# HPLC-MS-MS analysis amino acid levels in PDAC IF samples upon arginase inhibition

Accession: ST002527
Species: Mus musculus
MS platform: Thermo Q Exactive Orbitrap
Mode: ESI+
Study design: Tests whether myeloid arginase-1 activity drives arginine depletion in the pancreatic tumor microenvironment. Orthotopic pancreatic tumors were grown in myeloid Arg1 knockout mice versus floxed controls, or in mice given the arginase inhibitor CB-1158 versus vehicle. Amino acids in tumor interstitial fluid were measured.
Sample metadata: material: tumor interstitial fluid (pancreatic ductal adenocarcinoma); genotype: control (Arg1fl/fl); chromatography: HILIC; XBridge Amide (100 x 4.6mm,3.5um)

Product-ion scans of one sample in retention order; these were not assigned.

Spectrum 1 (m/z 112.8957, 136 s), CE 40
Product m/z  Height
70.065  7.8
81.048  6.0
112.896  100.0

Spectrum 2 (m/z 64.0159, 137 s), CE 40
Product m/z  Height
56.358  88.3
58.122  84.1
59.721  100.0
61.061  83.4

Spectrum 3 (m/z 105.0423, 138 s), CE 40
Product m/z  Height
50.046  54.9
64.016  100.0
78.999  76.4
85.962  62.7

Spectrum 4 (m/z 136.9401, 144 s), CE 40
Product m/z  Height
94.018  100.0
133.268  96.7

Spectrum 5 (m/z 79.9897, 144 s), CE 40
Product m/z  Height
52.670  100.0
57.004  83.6
61.991  93.7
70.846  85.4

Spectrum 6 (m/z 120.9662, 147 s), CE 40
Product m/z  Height
74.073  91.2
74.078  100.0

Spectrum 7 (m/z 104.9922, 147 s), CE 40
Product m/z  Height
58.005  61.7
62.060  100.0
63.980  59.2
64.016  74.8
70.957  59.0
85.922  59.5

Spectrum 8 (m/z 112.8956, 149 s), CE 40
Product m/z  Height
62.989  5.1
68.958  5.4
96.996  5.0
112.896  100.0

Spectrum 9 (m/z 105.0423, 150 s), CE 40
Product m/z  Height
53.536  88.0
59.489  93.8
77.840  100.0
87.181  98.5
91.483  92.0

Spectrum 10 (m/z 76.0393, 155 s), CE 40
Product m/z  Height
59.275  100.0
66.858  78.7
70.186  84.1
70.543  85.4

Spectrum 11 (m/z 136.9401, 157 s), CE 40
Product m/z  Height
55.296  81.8
59.708  92.0
116.098  100.0

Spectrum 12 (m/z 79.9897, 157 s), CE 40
Product m/z  Height
53.372  100.0
